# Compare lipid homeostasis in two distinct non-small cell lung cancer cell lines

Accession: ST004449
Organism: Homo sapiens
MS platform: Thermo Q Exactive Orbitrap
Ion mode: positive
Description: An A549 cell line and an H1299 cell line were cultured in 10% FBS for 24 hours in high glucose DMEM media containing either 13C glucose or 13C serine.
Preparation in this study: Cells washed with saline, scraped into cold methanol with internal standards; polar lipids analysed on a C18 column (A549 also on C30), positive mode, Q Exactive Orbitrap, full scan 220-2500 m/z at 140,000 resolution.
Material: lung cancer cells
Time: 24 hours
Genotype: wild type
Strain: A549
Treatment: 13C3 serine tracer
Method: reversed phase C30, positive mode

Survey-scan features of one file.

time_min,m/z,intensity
31.36,404.2449,2.3e5
31.36,922.7037,2.3e5
31.36,851.6196,2.1e5
31.36,315.2526,1.8e5
31.36,556.4059,1.7e5
31.38,424.2116,2.6e5
31.38,786.7438,2.4e5
31.39,500.3791,3.5e5
31.39,239.1487,2.5e5
31.39,796.7112,2.1e5
31.39,384.2071,2.0e5
31.40,755.7423,2.6e5
31.40,919.8799,2.3e5
31.40,727.6873,2.2e5
31.40,815.7358,2.0e5
31.40,655.5780,1.8e5
31.43,710.5145,2.3e5
31.43,1246.1623,2.0e5
31.45,404.2441,3.2e5
31.45,741.5775,1.8e5
31.46,712.6416,2.5e5
31.46,492.4045,2.1e5
31.46,998.9228,2.1e5
31.46,1311.1900,2.0e5
31.47,297.0822,2.7e5
31.47,773.6913,2.6e5
31.47,521.5101,2.1e5
31.47,711.6870,1.8e5
31.47,696.6477,1.8e5
31.52,542.3897,2.1e5
31.52,331.2165,1.8e5
31.53,433.3428,2.5e5
31.53,751.6323,2.3e5
31.53,284.2664,1.8e5
31.54,463.3095,2.2e5
31.56,962.7351,2.8e5
31.56,782.6962,2.5e5
31.56,283.1748,2.0e5
31.57,593.5694,2.5e5
31.57,732.5460,2.3e5
31.59,724.7299,3.4e5
31.59,403.3681,1.9e5
31.60,938.6976,2.1e5
31.60,430.3887,2.1e5
31.62,635.4890,2.1e5
31.62,437.3454,2.0e5
31.63,462.3061,5.0e5
31.64,1312.1918,2.2e5
31.64,312.2529,2.2e5
31.66,509.4748,4.0e5
31.66,427.2090,3.2e5
31.66,1246.1636,1.8e5
31.67,715.6338,2.7e5
31.67,415.3318,2.1e5
31.67,452.2431,1.9e5
31.69,645.6292,8.2e5
31.69,484.2707,2.6e5
31.69,1311.1891,2.1e5
31.69,498.2848,1.9e5
31.69,232.0966,1.8e5
31.69,466.3795,1.8e5
31.70,773.6919,2.9e5
31.70,789.7264,2.7e5
31.70,815.7793,2.7e5
31.70,859.6847,2.3e5
31.70,439.2115,1.8e5
31.71,690.6411,2.1e5
31.71,404.2447,2.0e5
31.71,711.6866,2.0e5
31.73,777.7194,3.5e5
31.73,1020.7768,2.6e5
31.73,812.7062,2.5e5
31.73,440.3576,2.1e5
31.73,803.7053,1.9e5
31.74,998.9248,2.2e5
31.74,851.6207,1.8e5
31.76,401.3523,4.6e5
31.76,1027.9604,2.6e5
31.77,458.3628,1.7e5
31.78,700.6715,4.7e5
31.78,585.5351,2.1e5
31.80,479.3922,3.0e5
31.80,367.2687,2.2e5
31.80,442.3008,2.1e5
31.81,273.0967,2.4e5
31.81,655.5778,1.9e5
31.81,519.9071,1.8e5
31.83,668.6626,7.7e5
31.83,490.3841,2.5e5
31.83,813.7158,2.4e5
31.83,331.2164,1.7e5
31.84,740.6020,2.9e5
31.84,763.7038,2.8e5
31.84,720.6255,2.1e5
31.85,283.2628,7.8e5
31.85,776.6849,2.2e5
31.85,521.5102,1.8e5
31.88,520.3623,2.0e5
31.90,680.4808,2.4e5
31.90,1246.1623,2.1e5
31.91,732.5457,2.5e5
31.91,922.7034,2.4e5
31.93,450.3575,3.6e5
31.93,539.3118,2.9e5
31.93,684.5414,2.7e5
31.93,952.8882,2.4e5
31.94,905.6983,2.4e5
31.94,619.6145,1.9e5
31.95,647.6440,8.9e5
31.95,730.5704,4.3e5
31.95,405.2266,2.7e5
31.95,548.9281,2.4e5
31.95,697.5881,2.2e5
31.95,457.2412,1.9e5
31.97,646.6320,3.3e5
31.97,919.8800,2.3e5
31.97,673.5289,2.3e5
31.97,388.2191,2.1e5
31.97,430.3886,2.0e5
31.97,847.6551,2.0e5
31.98,635.4890,3.6e5
31.98,1057.9667,2.1e5
31.98,718.6458,1.9e5
31.98,803.7058,1.8e5
32.00,998.9217,2.2e5
32.01,651.6398,2.5e5
32.01,452.2430,2.1e5
32.02,1041.9279,2.9e5
32.02,798.6906,2.6e5
32.02,635.9902,2.5e5
32.02,796.7116,2.3e5
32.02,384.2071,2.1e5
32.04,716.6919,3.2e5
32.04,338.1745,2.0e5
32.04,408.2857,2.0e5
32.05,519.9071,2.0e5
32.05,831.7734,1.9e5
32.05,677.6921,1.8e5
32.08,492.3318,2.7e5
32.08,554.3480,2.4e5
32.08,414.2692,2.3e5
32.09,577.9494,2.2e5
32.09,735.6708,1.8e5
32.14,293.1744,3.1e5
32.14,998.9222,2.6e5
32.14,260.1570,2.4e5
32.14,466.3798,1.7e5
32.14,743.7206,1.7e5
32.15,730.5697,4.2e5
32.15,440.3574,2.1e5
32.15,1008.9630,2.0e5
32.17,447.3465,3.0e5
32.17,235.0672,2.8e5
32.18,651.6666,2.7e5
32.19,411.0465,4.5e5
32.21,715.6341,3.3e5
32.21,1057.9681,2.0e5
32.22,751.6316,1.9e5
32.24,724.7290,2.7e5
32.24,660.6316,2.1e5
32.25,404.3522,2.6e5
32.26,478.3883,5.4e5
32.26,1041.9281,2.4e5
32.28,606.9700,2.1e5
32.28,433.3303,1.8e5
32.29,740.6025,2.6e5
32.29,643.5784,2.2e5
32.29,555.2509,2.0e5
32.31,254.0810,2.3e5
32.32,727.6862,2.1e5
32.34,548.4265,3.5e5
32.34,372.3186,3.1e5
32.34,309.2267,2.9e5
32.34,962.7345,2.1e5
32.34,735.6705,2.0e5
32.34,751.6326,1.8e5
32.35,481.4435,3.3e5
32.35,798.6905,2.7e5
32.35,442.3009,2.0e5
32.36,1312.1921,2.5e5
32.36,450.2839,2.0e5
32.38,996.9131,3.1e5
32.38,518.2595,2.4e5
32.38,492.3319,2.3e5
32.40,721.5847,3.2e5
32.40,695.6945,2.4e5
32.40,851.6199,2.1e5
32.40,232.0965,2.0e5
32.42,1044.9541,3.6e5
32.42,684.5414,2.0e5
32.42,1027.9604,1.8e5
32.43,830.7710,3.3e5
32.43,812.7061,3.1e5
32.43,817.7218,3.0e5
32.43,741.5780,2.3e5
32.43,690.6406,1.8e5
32.45,665.4610,2.5e5
32.46,1057.9680,2.6e5
32.46,787.7104,2.2e5
32.46,799.7387,2.2e5
32.46,490.3844,2.1e5
32.46,467.2622,2.0e5
32.46,430.3890,2.0e5
32.46,802.7348,2.0e5
32.46,905.6973,2.0e5
32.46,415.3316,1.7e5
32.48,554.3475,2.3e5
32.49,614.4836,5.0e5
32.49,813.7161,3.3e5
32.49,401.3241,3.1e5
32.49,433.3428,2.6e5
32.49,881.6592,2.1e5
32.50,788.6093,5.6e5
32.50,556.4417,4.0e5
32.50,679.6698,3.1e5
32.50,776.6847,2.9e5
32.50,755.7426,2.8e5
32.50,697.5872,2.7e5
32.50,674.5912,2.3e5
32.50,712.6418,2.2e5
32.50,479.3920,2.0e5
32.50,297.0821,1.8e5
32.52,519.4050,4.2e5
32.52,803.7050,2.6e5
32.52,629.5606,2.1e5
32.53,730.5710,4.8e5
32.53,367.3761,4.2e5
32.53,727.6884,2.5e5
32.53,732.5458,2.1e5
32.53,614.4473,2.0e5
32.55,1026.9543,3.2e5
32.55,757.6974,2.5e5
32.56,225.1960,6.3e5
32.56,368.3884,2.6e5
32.56,938.6979,2.2e5
32.56,548.9275,2.0e5
32.57,921.7002,3.8e5
32.57,1000.8732,2.7e5
32.59,847.6546,3.1e5
32.59,962.7348,3.0e5
32.59,716.6919,2.3e5
32.59,673.5290,2.3e5
32.59,741.7289,1.8e5
32.60,384.2071,2.4e5
32.60,606.9701,2.3e5
32.60,331.2166,1.9e5
32.62,635.4885,3.4e5
32.62,996.9131,2.6e5
32.62,798.6906,2.1e5
32.63,710.6849,6.4e5
32.63,326.3131,2.4e5
32.63,643.6041,2.1e5
32.63,851.6195,2.1e5
32.63,387.3449,1.8e5
32.63,481.4724,1.7e5
32.64,722.5265,2.5e5
32.64,498.2847,2.0e5
32.67,648.6480,4.8e5
32.67,1015.9206,4.2e5
32.67,280.0963,1.8e5
32.69,739.5983,5.7e5
32.69,1247.1655,2.2e5
32.70,444.2800,2.3e5
32.70,405.2266,2.2e5
32.70,741.5769,1.7e5
32.72,704.6567,5.0e5
32.72,716.6021,2.2e5
32.72,615.4871,2.0e5
32.72,452.2427,1.9e5
32.72,388.2192,1.8e5
32.73,664.5098,1.8e5
32.74,799.7381,2.1e5
32.74,706.6372,1.9e5
32.74,430.3887,1.7e5
32.76,740.6023,3.8e5
32.76,284.2945,3.1e5
32.76,498.3636,2.0e5
32.76,905.6987,1.8e5
32.76,371.1009,1.7e5
32.77,645.6295,8.0e5
32.77,727.6896,2.3e5
32.77,614.4468,2.2e5
32.79,773.7311,2.9e5
32.79,952.8885,2.5e5
32.79,859.6844,2.5e5
32.80,473.1585,3.6e5
32.80,437.3453,2.5e5
32.80,643.6046,2.5e5
32.81,593.5685,2.1e5
32.83,724.7295,2.2e5
32.83,424.2116,1.8e5
32.83,1269.1400,1.7e5
32.84,715.6341,2.7e5
32.84,403.3686,1.8e5
32.86,519.9071,2.4e5
32.86,450.2841,2.4e5
32.86,782.6954,2.3e5
32.86,697.5875,2.2e5
32.87,741.7287,2.1e5
32.87,695.6941,1.8e5
32.88,770.7151,1.9e5
32.88,463.3091,1.9e5
32.88,521.5097,1.7e5
32.91,312.2528,1.7e5
32.93,393.2674,2.2e5
32.93,389.3815,1.9e5
32.93,283.2822,1.7e5
32.93,610.5958,1.7e5
32.94,635.4884,2.0e5
32.96,787.7119,2.6e5
32.96,1008.9625,2.3e5
32.96,554.3481,1.7e5
32.97,525.4698,2.3e5
32.97,905.6984,2.2e5
32.97,233.1105,1.9e5
32.98,613.5666,1.7e5
33.00,339.3448,6.1e5
33.00,622.6327,3.2e5
33.00,548.9280,3.1e5
33.00,606.9702,2.5e5
33.00,479.3920,1.8e5
33.01,777.7192,3.2e5
33.01,763.7038,2.8e5
33.01,577.9489,2.3e5
33.01,404.3520,2.0e5
33.01,284.2662,1.7e5
33.04,1246.1612,2.3e5
33.04,803.7050,2.1e5
33.04,433.3425,1.7e5
33.07,680.4808,2.3e5
33.07,440.3575,2.2e5
33.07,1269.1408,2.0e5
33.08,724.7292,2.7e5
33.08,952.8893,2.3e5
33.08,223.0635,2.3e5
33.08,593.5686,2.0e5
33.08,677.6921,1.8e5
33.08,615.4879,1.8e5
33.08,553.5009,1.8e5
33.10,1015.9202,3.5e5
33.10,402.3565,2.8e5
33.10,330.1625,2.3e5
33.10,697.5880,2.0e5
33.10,919.8801,2.0e5
33.10,998.9219,1.9e5
33.10,1247.1683,1.8e5
33.11,1056.9641,3.3e5
33.11,773.6918,2.9e5
33.11,721.5845,2.9e5
33.11,989.8614,2.3e5
33.11,831.7741,2.2e5
33.11,787.7098,2.1e5
33.11,798.6907,2.0e5
33.12,283.1749,1.9e5
33.14,1026.9545,3.0e5
33.14,723.7085,2.7e5
33.14,941.8548,2.3e5
33.14,388.2192,1.7e5
33.14,881.6587,1.7e5
33.15,420.2959,8.1e5
33.15,696.6474,2.4e5
33.15,690.6414,1.7e5
33.17,770.7162,1.8e5
33.18,232.0965,1.8e5
33.21,851.6207,2.6e5
33.21,490.3842,2.1e5
33.22,519.9071,2.2e5
33.22,799.7383,1.8e5
33.24,715.6344,2.5e5
33.25,260.1571,1.8e5
33.25,283.2824,1.8e5
33.27,548.9279,2.5e5
33.27,492.4045,2.2e5
33.27,556.4053,2.0e5
33.28,1311.1887,2.6e5
33.29,259.1901,2.1e5
33.29,905.6977,2.0e5
33.31,286.2307,2.2e5
33.31,859.6842,2.0e5
33.31,444.2803,1.9e5
33.31,734.6955,1.9e5
33.32,730.5732,4.5e5
33.32,369.3835,3.7e5
33.32,539.3117,2.8e5
33.32,757.6977,2.3e5
33.34,789.7261,2.2e5
33.34,635.4891,2.1e5
33.34,813.7155,2.1e5
33.34,1041.9272,2.0e5
33.35,647.5687,2.5e5
33.35,798.6900,1.8e5
33.36,548.4266,3.3e5
33.36,664.5097,2.0e5
33.38,577.9494,2.5e5
33.38,697.5886,1.8e5
33.39,1040.9705,2.0e5
33.41,740.6031,2.4e5
33.44,387.3447,1.8e5
33.45,742.7168,3.6e5
33.46,690.6405,2.2e5
